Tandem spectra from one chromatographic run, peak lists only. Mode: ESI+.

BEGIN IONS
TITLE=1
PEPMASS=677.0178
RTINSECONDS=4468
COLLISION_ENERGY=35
271.1829 13
365.4080 18
378.0198 14
531.2911 12
568.5939 13
614.2023 17
619.3066 13
635.8286 15
640.5983 38
641.4919 32
645.3127 21
658.4749 100
659.5533 47
668.4216 27
END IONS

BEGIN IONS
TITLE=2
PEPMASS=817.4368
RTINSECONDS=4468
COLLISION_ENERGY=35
286.8554 22
393.4848 22
596.9936 21
654.4655 37
655.4827 83
660.6824 20
696.9846 44
744.6951 29
770.8332 56
780.7119 53
781.6036 30
798.8525 100
799.5864 23
808.1662 40
END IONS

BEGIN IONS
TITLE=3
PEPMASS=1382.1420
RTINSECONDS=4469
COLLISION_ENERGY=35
910.3162 96
1103.7699 74
1328.0303 72
1363.4868 25
1364.5374 100
END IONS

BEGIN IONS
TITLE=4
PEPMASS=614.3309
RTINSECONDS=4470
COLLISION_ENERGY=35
359.2783 14
388.2999 14
441.3837 15
456.2056 11
521.6322 12
553.2433 13
568.4545 28
581.3328 46
582.2511 20
584.7021 21
586.8708 12
595.4024 39
596.3190 100
604.9281 12
END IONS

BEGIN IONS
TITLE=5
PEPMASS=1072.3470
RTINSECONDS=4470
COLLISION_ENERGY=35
509.7817 26
679.5233 38
717.6997 29
827.4692 44
844.2882 32
892.7701 22
908.4762 100
910.5930 27
940.0300 24
983.8817 33
997.6205 41
1025.6831 31
1028.6957 23
1053.9248 24
END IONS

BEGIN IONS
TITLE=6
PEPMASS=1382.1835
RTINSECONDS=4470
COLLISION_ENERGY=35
501.1128 29
773.8766 35
1064.4636 72
1214.5725 100
1281.4023 100
1319.4573 25
1332.5398 51
END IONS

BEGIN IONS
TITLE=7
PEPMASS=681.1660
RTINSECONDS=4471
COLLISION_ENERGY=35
239.1754 4
286.2220 6
301.1603 100
367.2646 4
368.0211 5
369.0068 5
462.9910 8
505.1672 5
508.5781 6
531.3282 6
549.2538 38
595.1286 9
662.5438 13
663.4258 9
END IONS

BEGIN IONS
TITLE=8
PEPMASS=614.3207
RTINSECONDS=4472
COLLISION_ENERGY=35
329.6733 30
383.2065 32
449.7316 45
498.2651 30
541.2496 45
569.1760 28
581.4631 34
582.4021 33
586.1470 57
587.3641 25
591.0279 26
595.4102 86
596.2927 100
597.2780 30
END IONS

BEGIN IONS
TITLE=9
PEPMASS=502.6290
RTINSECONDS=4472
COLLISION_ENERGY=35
272.9427 25
287.1324 16
426.2422 12
443.2135 18
452.7174 12
456.2029 38
459.5379 12
466.4469 14
470.4662 15
471.2054 14
475.3035 37
484.4028 100
485.2996 44
493.6878 27
END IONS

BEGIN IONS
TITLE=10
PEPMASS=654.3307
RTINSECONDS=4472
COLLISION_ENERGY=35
247.0900 96
323.0350 16
521.3334 21
555.1592 51
573.1714 100
581.4813 16
587.0872 34
593.5675 19
594.6806 46
605.0880 51
635.5446 76
636.4946 92
637.3589 23
639.2273 17
END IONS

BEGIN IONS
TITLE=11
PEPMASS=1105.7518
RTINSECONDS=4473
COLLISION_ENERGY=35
435.3095 18
647.5090 21
680.8130 22
712.6580 19
855.5687 30
859.4641 35
989.9390 17
1019.4050 30
1030.1162 32
1032.1041 54
1043.7534 57
1059.7688 45
1061.6642 100
1087.4768 43
END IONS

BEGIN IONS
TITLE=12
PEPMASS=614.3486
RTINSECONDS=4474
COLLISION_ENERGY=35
328.2339 16
364.1970 19
412.3156 20
539.2054 27
541.3992 16
548.8312 19
567.8706 53
568.9388 48
581.4895 23
582.5277 36
590.3228 25
595.4427 100
596.5032 89
597.4609 31
END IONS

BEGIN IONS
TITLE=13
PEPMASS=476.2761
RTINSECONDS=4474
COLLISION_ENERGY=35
207.0558 1
243.2501 2
261.2804 5
313.3590 1
335.2901 69
415.2092 7
417.3110 1
440.2999 1
458.2274 100
459.2564 3
467.3687 1
END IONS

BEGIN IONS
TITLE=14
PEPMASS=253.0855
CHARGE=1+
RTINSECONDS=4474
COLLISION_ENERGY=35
129.0530 9
150.9830 100
152.0497 17
166.9748 4
176.0693 3
185.0989 3
197.0887 5
210.1215 4
225.1476 11
226.0917 4
235.1387 5
236.1451 7
238.0506 16
239.1295 6
END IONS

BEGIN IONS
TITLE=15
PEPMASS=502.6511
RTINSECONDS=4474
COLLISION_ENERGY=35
281.1252 21
331.2084 26
369.3926 30
391.0496 33
402.4703 19
412.1294 26
418.9108 19
444.3320 18
462.3801 23
467.1779 19
470.2695 19
474.2037 21
484.0684 70
485.3210 100
END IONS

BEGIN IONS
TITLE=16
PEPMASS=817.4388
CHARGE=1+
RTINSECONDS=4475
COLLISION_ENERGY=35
287.3404 18
337.3780 26
419.1976 31
542.7251 30
593.5651 17
654.2674 49
655.4959 100
692.5889 30
715.6478 34
718.3518 33
722.9515 18
757.5113 33
781.4678 27
799.3282 93
END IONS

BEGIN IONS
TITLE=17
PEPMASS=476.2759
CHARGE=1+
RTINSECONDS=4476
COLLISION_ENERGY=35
243.1638 3
261.2968 4
317.1678 1
335.3569 72
402.6595 1
415.3103 8
432.9419 1
458.2326 100
END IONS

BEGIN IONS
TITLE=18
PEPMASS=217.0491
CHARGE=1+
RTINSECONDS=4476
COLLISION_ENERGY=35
115.0367 1
117.0919 1
145.0928 1
161.0938 3
173.1183 13
184.9747 1
188.9725 10
199.2385 1
201.9883 100
202.9934 2
END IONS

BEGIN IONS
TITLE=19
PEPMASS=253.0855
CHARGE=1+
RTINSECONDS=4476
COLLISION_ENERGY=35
103.0233 5
129.0022 10
150.9527 100
152.0367 12
167.1325 5
168.8937 3
179.1440 3
185.1332 4
225.1852 9
226.2014 6
235.0936 7
236.1639 12
238.0827 13
239.1414 6
END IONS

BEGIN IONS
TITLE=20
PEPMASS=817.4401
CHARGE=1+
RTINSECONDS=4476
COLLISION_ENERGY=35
238.1187 7
314.8467 7
521.3275 7
553.7889 8
654.4719 19
655.4389 39
664.9279 7
703.0905 30
733.6141 13
762.2945 8
773.7856 10
785.2637 7
798.4399 18
799.3193 100
END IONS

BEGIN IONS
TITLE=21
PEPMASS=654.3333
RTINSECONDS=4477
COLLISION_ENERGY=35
246.9208 50
403.1572 19
489.2555 20
545.1476 24
555.2148 37
556.1890 16
573.1599 70
586.9774 28
593.8032 22
605.0567 28
615.1722 16
616.9978 14
635.6086 100
636.5594 53
END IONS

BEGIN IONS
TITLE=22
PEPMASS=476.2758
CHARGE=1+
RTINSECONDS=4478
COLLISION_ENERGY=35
243.2151 2
261.1432 5
335.3740 73
415.2443 10
433.2402 1
458.2148 100
459.1758 1
END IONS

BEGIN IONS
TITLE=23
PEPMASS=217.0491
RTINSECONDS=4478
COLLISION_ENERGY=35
114.9093 1
116.9548 2
142.9429 1
144.9513 3
161.0702 3
173.0005 12
175.1674 1
185.1091 2
189.0692 8
198.9655 2
201.9944 100
203.1096 1
END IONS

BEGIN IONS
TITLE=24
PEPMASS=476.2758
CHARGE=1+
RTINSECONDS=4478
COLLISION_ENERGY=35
243.1895 3
244.1710 3
261.3123 6
262.2627 4
335.3069 57
336.3813 65
379.4333 2
415.2961 7
416.3458 6
433.3810 4
458.2721 74
459.2307 100
460.2776 4
467.5318 2
END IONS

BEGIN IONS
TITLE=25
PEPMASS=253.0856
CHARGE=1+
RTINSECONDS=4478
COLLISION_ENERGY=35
129.0316 9
150.9775 100
152.0683 12
167.0253 3
197.2207 4
208.2126 4
210.1476 6
225.1028 11
226.1324 3
235.0208 4
236.1281 7
238.0093 15
239.0532 4
END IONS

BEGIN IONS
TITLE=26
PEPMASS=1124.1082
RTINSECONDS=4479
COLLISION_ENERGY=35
519.3536 28
667.9755 33
751.6926 44
807.6558 30
859.9877 23
879.1056 48
931.2834 31
941.9490 67
975.6923 39
990.9495 41
1079.1206 36
1101.7568 28
1105.3811 100
1106.4181 43
END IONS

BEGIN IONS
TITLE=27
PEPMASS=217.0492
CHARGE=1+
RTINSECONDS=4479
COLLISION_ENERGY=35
115.0583 1
116.9708 2
142.9722 1
145.0909 2
161.0453 3
173.1253 15
174.8861 1
184.9747 2
189.0540 10
199.1125 1
202.0006 100
203.0784 2
END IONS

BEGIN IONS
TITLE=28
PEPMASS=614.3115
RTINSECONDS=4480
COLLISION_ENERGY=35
369.3077 21
479.5430 20
515.5916 14
517.9680 16
526.8618 15
539.7707 15
553.4571 27
555.7222 32
576.3248 19
579.2420 17
583.3830 15
585.3752 17
595.4091 100
596.4189 88
END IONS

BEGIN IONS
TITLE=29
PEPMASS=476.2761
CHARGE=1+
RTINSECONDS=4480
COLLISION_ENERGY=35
216.0558 2
244.2546 3
261.2568 4
262.1923 2
305.2402 2
335.3004 77
336.3248 63
415.2075 9
416.2818 9
431.2709 2
433.2327 4
458.3062 89
459.2403 100
468.0301 2
END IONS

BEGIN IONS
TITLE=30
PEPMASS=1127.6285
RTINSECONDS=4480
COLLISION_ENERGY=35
689.5135 31
802.4326 21
836.3391 41
964.9021 19
997.1702 37
998.7173 42
1005.5275 27
1052.8210 25
1073.0137 49
1073.9023 27
1081.0756 23
1094.0975 100
1099.8995 28
1109.4062 37
END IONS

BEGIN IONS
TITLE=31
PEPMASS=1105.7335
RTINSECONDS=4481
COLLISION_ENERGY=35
519.3784 50
534.1544 29
642.3750 14
655.3795 21
685.3749 37
914.6200 40
928.7109 38
947.9601 41
957.1001 37
961.2787 77
972.2797 15
1047.7509 100
1069.0677 60
END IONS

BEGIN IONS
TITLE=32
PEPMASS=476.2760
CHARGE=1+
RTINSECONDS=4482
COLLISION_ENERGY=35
243.2747 1
244.1961 1
261.1687 5
262.2242 2
310.2796 1
335.2984 75
336.2808 54
415.2190 7
416.3133 4
417.3567 1
433.2368 2
458.2829 100
459.2527 67
END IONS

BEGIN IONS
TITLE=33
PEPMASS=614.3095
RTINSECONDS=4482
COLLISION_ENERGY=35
393.4180 21
431.0192 15
478.7054 15
511.3012 22
554.4313 15
568.2635 42
577.5359 26
581.2884 19
585.4047 20
595.3674 100
596.3012 58
597.3686 17
598.2017 15
603.4929 31
END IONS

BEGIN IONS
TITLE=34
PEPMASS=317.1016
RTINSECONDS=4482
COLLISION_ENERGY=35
231.0614 9
232.0251 8
233.0387 100
299.2753 2
END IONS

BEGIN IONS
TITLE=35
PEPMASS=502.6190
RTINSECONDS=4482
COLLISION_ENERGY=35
347.1094 10
368.0303 8
391.2994 13
397.0674 8
402.1554 10
418.8936 20
442.3324 12
455.9613 14
461.0620 13
466.7301 13
475.3282 21
484.2897 100
485.4040 39
493.8884 9
END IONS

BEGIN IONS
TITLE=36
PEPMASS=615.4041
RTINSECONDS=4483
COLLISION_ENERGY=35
209.1004 8
221.2273 8
299.3465 11
308.3393 7
413.1265 8
417.3528 7
449.4186 7
505.4861 10
523.4606 100
557.5931 15
571.4907 12
579.4444 19
596.4974 11
597.4218 89
END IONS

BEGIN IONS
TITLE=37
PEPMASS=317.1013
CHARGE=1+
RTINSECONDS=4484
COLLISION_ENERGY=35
231.0207 10
232.1830 13
233.0409 100
END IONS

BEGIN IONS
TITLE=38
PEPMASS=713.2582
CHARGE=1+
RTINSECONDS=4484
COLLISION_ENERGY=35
351.3558 17
370.3653 16
392.1047 18
459.5613 25
476.2199 26
530.2515 17
551.3707 19
645.3692 16
650.6666 20
653.7981 34
685.9565 16
694.5826 100
695.3688 77
700.6619 17
END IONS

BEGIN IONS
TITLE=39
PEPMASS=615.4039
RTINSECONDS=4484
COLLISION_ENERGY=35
221.0986 8
299.1508 8
389.3236 13
429.3311 11
449.3889 12
457.3624 7
505.4744 9
509.4109 7
523.4626 100
556.9803 7
579.3698 16
583.5259 9
596.8365 12
597.5005 78
END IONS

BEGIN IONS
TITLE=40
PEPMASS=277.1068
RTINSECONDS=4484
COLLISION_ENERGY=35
135.0790 1
149.1743 2
161.1748 1
162.9915 1
191.9344 2
193.0310 100
205.1285 1
217.0368 1
231.0306 2
235.1803 2
241.1838 1
249.2067 1
259.2287 5
END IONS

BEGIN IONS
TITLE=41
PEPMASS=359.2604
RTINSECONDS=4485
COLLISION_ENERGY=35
201.9635 3
251.2261 5
265.2802 4
289.2471 3
296.3607 4
299.2505 3
305.3279 3
308.3329 3
313.2687 2
314.3383 4
317.3195 3
323.2957 9
341.3248 100
350.3877 4
END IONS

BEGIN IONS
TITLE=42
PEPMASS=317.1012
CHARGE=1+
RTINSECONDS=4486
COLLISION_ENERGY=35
231.0603 9
232.1342 9
233.0317 100
END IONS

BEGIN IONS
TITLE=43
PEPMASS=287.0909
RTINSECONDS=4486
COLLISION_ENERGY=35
201.0445 2
202.9963 100
214.9782 1
269.2484 2
END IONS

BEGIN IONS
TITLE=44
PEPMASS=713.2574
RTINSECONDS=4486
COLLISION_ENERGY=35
412.1222 9
413.2754 12
471.4653 10
525.5378 18
532.5283 10
597.1870 14
607.7551 17
624.7217 17
651.4832 26
654.8406 10
669.2094 9
677.5666 43
694.8317 100
695.5342 27
END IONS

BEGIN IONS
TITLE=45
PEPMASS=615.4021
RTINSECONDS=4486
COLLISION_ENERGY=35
221.1262 9
271.1862 6
287.1855 7
308.2836 8
327.3850 9
407.4562 8
505.5106 17
509.3587 7
523.4564 100
541.7816 6
557.5622 9
584.1717 6
596.8080 14
597.5637 96
END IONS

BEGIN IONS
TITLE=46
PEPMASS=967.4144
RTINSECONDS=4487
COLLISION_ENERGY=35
708.7177 20
770.7958 26
787.6339 40
804.3685 74
805.4616 30
835.1110 35
923.1538 29
927.7040 43
934.9622 23
936.1319 75
948.9660 100
949.8505 65
951.1152 25
958.1846 33
END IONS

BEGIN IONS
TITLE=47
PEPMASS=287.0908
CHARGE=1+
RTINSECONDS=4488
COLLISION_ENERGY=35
201.0007 2
202.9922 100
END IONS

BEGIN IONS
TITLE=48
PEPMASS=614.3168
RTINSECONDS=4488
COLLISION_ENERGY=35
308.3384 21
371.2708 9
385.1034 16
450.5340 10
455.8708 18
477.9382 10
539.6093 10
543.2289 17
569.9166 23
572.7675 9
579.1083 9
595.3476 28
596.3544 100
597.6262 13
END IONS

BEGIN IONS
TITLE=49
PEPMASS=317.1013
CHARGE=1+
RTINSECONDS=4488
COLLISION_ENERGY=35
231.0684 9
232.1996 17
233.0540 100
234.0517 60
END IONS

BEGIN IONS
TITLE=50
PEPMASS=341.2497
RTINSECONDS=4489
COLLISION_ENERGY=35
109.0513 2
121.0246 3
123.0799 2
135.0847 3
147.0441 2
149.1681 2
160.9904 2
217.2065 2
231.2367 2
245.1973 2
247.3043 4
300.0705 2
305.2370 3
323.2460 100
END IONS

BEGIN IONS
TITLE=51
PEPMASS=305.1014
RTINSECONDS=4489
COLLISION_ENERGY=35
203.0050 100
287.1423 2
END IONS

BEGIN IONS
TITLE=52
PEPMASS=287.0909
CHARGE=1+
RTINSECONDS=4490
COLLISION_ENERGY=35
201.0241 2
202.9771 100
END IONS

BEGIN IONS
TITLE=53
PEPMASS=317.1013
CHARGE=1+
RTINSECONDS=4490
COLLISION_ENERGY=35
231.1030 9
232.1164 16
233.0670 100
234.0449 60
END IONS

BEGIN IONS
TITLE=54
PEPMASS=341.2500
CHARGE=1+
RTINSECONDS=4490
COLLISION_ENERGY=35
107.0277 2
108.9770 2
121.0853 3
135.0639 3
147.0876 2
149.1899 2
161.1055 2
175.1576 2
231.2567 2
245.2957 2
247.2881 5
300.2236 3
305.2649 3
323.2675 100
END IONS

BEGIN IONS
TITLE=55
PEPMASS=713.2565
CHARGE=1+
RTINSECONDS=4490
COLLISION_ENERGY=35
325.2500 18
351.2807 14
473.2352 18
488.4543 16
598.9191 26
617.2589 18
619.2889 17
624.8847 32
641.1590 32
658.8839 13
667.0920 30
667.9133 21
694.5806 87
695.4943 100
END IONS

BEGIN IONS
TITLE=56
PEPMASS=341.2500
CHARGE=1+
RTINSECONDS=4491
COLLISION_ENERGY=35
123.1501 1
247.2062 1
297.1799 1
307.3486 4
314.3717 4
315.3110 2
325.2505 100
END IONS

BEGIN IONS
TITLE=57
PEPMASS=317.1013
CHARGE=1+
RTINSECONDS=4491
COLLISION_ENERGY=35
231.0770 9
232.1784 16
233.0499 100
234.0583 49
END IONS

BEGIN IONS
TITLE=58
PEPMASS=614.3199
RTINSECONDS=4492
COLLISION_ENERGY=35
310.1801 22
398.1520 20
399.3427 18
456.3395 37
479.8198 30
480.5230 24
551.2073 18
560.5561 20
573.0749 26
582.2092 36
595.5172 100
596.2755 73
596.9299 47
605.1930 39
END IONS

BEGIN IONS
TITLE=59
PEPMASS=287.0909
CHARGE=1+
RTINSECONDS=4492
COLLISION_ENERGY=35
201.0969 2
202.9901 100
203.9930 15
END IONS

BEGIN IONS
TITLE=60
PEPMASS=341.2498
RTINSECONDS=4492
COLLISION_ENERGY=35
109.0601 2
121.0354 3
123.1028 1
135.0415 4
147.0654 2
149.1159 2
161.0442 3
189.1965 1
231.1389 2
245.2370 2
247.3101 5
300.1552 3
305.2595 4
323.2545 100
END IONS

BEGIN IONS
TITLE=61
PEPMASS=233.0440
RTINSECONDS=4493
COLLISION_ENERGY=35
172.9836 100
173.9688 1
177.0232 1
189.0680 5
191.1392 1
205.0562 18
212.1066 6
215.0833 2
217.9876 91
END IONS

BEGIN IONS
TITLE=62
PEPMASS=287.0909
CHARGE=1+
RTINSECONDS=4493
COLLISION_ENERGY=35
201.0210 1
202.9903 100
203.9895 16
END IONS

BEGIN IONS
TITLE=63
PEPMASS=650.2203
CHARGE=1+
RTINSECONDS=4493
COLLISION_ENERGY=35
333.3073 31
392.7490 22
466.3947 21
480.3729 20
551.5569 28
557.3537 64
563.3093 27
565.6666 20
587.1159 37
602.9487 30
612.1716 26
613.1345 26
631.5431 100
632.3679 78
END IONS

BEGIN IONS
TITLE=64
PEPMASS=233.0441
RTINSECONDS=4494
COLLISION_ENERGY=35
172.9579 100
189.1100 6
191.0465 1
205.0722 16
212.0314 6
215.1675 2
218.0004 85
END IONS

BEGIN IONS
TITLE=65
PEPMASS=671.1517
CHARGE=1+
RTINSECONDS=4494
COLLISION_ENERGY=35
269.3014 23
317.1483 28
319.0231 24
385.2988 40
527.4765 65
537.3283 21
576.6353 29
599.1857 28
621.0560 22
635.2584 27
642.8120 24
649.7813 20
652.3946 100
653.2495 84
END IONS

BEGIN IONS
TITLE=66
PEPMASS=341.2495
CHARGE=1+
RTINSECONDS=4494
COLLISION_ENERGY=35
123.1033 1
307.3142 4
315.2299 2
325.2862 100
END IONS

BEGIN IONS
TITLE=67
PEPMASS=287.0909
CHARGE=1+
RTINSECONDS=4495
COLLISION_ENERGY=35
201.1046 1
202.9953 100
204.0208 45
END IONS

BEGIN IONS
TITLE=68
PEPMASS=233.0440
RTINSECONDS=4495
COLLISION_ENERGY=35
172.9747 100
176.9713 1
189.0457 4
191.0942 2
205.0093 15
212.0973 5
215.1635 2
216.8331 1
217.9700 77
END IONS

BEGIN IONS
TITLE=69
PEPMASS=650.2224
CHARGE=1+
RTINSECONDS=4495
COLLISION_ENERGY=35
316.9904 25
333.2966 30
351.3813 19
487.4348 19
491.7581 41
497.9615 27
507.1602 58
532.5899 20
537.4264 19
603.2469 21
626.3259 28
629.8416 26
631.3877 92
632.4594 100
END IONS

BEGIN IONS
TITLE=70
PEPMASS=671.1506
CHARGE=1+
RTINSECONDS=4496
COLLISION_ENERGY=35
354.4327 57
384.9904 34
485.4845 22
504.3489 27
512.9828 38
527.6342 48
590.5576 24
611.8864 60
640.9560 23
641.5588 23
648.6177 19
652.5196 100
653.2476 82
661.7126 50
END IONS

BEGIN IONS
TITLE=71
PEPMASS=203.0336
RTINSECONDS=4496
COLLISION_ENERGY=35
119.0690 3
131.0089 21
133.0205 2
146.9782 54
158.9986 100
160.0506 2
161.1254 2
175.0123 37
185.1675 3
END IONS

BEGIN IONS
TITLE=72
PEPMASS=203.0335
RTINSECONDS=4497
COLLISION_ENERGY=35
103.1019 2
118.9923 2
131.0527 24
146.9354 49
159.0574 100
175.0406 38
185.1743 2
187.9755 1
END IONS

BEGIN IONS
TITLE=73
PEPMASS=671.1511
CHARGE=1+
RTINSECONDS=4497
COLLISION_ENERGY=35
333.0305 35
337.3527 15
384.6631 23
385.3967 20
419.1645 16
509.5944 15
512.9324 15
625.6334 14
639.3297 18
643.6440 20
647.5895 28
652.6291 67
653.3525 100
663.8503 15
END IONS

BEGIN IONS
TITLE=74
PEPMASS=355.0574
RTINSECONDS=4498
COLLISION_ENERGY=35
308.9343 6
313.1952 20
313.9524 31
319.3552 5
323.1278 5
326.3429 25
327.3775 12
331.3976 8
336.2741 31
337.3409 100
342.1151 10
342.7167 21
343.3944 15
344.3741 5
END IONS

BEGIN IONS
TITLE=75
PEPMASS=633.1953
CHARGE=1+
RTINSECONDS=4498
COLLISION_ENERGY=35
216.8888 11
316.1796 16
317.1478 34
480.1342 15
488.4495 14
489.3017 100
490.2502 16
494.4371 15
498.0601 24
559.4178 15
600.0745 11
614.5120 52
615.4786 43
616.6840 10
END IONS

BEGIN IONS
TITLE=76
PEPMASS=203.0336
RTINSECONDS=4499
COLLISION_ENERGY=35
102.9238 2
119.0912 2
130.9541 20
147.0164 46
158.9357 100
161.2017 1
175.0448 32
185.1725 1
END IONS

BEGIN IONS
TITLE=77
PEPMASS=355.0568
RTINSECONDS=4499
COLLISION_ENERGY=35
254.3124 3
313.2285 16
314.0326 32
319.3268 4
326.3455 23
327.3434 9
331.3004 6
336.2403 30
337.2700 100
341.7878 6
342.8294 55
344.7811 4
345.3928 3
346.2132 3
END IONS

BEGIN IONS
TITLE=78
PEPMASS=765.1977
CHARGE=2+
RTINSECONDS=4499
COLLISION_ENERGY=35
448.8398 5
456.3959 8
479.3430 6
585.3704 6
599.2864 7
602.1443 7
607.1670 28
622.1647 100
650.0846 5
665.5481 6
703.6411 11
705.5182 7
747.4694 21
748.2905 6
END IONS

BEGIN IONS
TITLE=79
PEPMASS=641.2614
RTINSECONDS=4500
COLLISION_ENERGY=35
444.2298 9
456.2617 36
458.2505 20
474.2378 4
476.2587 100
488.2166 33
497.6755 5
506.2514 6
581.1674 3
591.3195 13
595.3606 9
609.2803 51
613.3498 16
623.3210 84
END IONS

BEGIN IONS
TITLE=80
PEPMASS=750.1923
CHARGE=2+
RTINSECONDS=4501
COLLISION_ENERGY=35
289.1692 30
323.4403 30
433.9894 41
535.5499 25
592.0693 25
606.9659 48
670.9253 38
703.6118 24
704.8550 40
705.7151 69
718.4693 35
721.6235 27
731.6206 46
732.6172 100
END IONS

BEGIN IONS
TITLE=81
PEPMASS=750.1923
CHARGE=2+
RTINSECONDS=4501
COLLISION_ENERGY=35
433.0472 1
441.3767 2
464.2073 4
492.3188 1
592.4045 1
607.0544 100
607.7377 4
732.2067 4
733.0590 3
752.7586 1
END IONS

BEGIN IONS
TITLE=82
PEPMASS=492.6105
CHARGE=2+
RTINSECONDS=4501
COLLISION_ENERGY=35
287.1000 8
334.0683 10
348.4349 8
349.1928 23
350.3023 26
433.3045 8
446.2142 8
447.3322 7
449.5354 6
471.8922 100
474.2845 28
475.2758 10
480.4636 9
483.2677 7
END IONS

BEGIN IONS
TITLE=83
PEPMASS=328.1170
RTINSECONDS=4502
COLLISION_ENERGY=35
127.1487 3
128.9072 3
213.0783 3
215.1125 6
226.9333 3
249.2364 4
269.1195 100
286.1910 8
287.1339 4
291.2989 3
299.0686 2
309.2238 55
310.2457 14
315.9492 2
END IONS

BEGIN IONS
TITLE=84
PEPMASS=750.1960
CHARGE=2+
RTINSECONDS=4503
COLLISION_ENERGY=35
419.2299 21
491.7894 20
494.8964 22
565.4235 26
598.4816 24
601.7349 19
602.6590 56
606.9893 27
619.7689 21
676.7012 27
713.5976 43
731.5524 100
732.2759 94
740.6834 20
END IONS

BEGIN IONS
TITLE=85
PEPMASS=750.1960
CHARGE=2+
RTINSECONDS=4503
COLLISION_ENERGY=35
317.0197 2
328.3498 2
355.2365 2
395.0023 2
464.0425 4
558.6179 2
587.7162 1
592.2368 4
598.2707 2
607.1494 100
670.3834 2
714.5720 2
732.2215 7
733.1685 2
END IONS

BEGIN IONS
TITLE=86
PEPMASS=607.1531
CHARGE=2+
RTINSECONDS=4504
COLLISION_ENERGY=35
464.2347 100
465.4648 1
472.1844 2
473.0181 3
473.6613 2
474.4147 1
483.6163 1
484.2335 3
END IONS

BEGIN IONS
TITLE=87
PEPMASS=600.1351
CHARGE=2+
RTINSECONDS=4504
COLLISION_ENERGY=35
287.1531 1
413.8621 2
441.2538 1
456.4678 28
457.2206 100
464.8349 2
465.6627 3
476.4841 1
477.2405 3
515.4876 1
END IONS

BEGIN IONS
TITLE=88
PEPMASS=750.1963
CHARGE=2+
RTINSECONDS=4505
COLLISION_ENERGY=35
343.2285 32
438.7037 36
577.4058 32
613.8061 37
616.3831 35
638.2421 30
689.4592 27
705.5550 41
713.8203 63
718.2830 35
731.5911 100
732.5538 85
735.2966 28
838.9591 26
END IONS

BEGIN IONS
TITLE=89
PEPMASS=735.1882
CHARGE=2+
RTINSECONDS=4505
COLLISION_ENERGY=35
418.0817 25
523.3248 32
562.6891 38
563.4772 29
592.0225 32
601.4654 27
603.2553 31
635.6186 33
675.7250 28
690.4840 44
692.5475 27
716.3311 100
717.5345 89
993.0305 44
END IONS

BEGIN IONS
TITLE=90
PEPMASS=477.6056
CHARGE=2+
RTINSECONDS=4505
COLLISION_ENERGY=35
287.3682 4
333.5272 4
334.2075 7
335.2346 8
336.3210 11
381.3835 3
456.9701 100
459.2695 27
460.2200 3
465.4363 5
467.1748 3
468.1052 3
667.5112 3
668.8722 5
END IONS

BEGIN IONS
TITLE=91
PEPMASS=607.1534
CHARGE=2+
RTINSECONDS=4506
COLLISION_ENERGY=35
464.2413 100
472.9777 5
474.0719 2
484.0678 4
END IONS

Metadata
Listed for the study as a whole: Petroselinum crispum, blank sample
Mass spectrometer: LTQ-FT (Thermo Fisher Scientific)
Run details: organism: Petroselinum crispum; treatment: cultivation shelf grown; tissue: shoot; cultivar: Paramount
Data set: LC-MS analysis of parsley
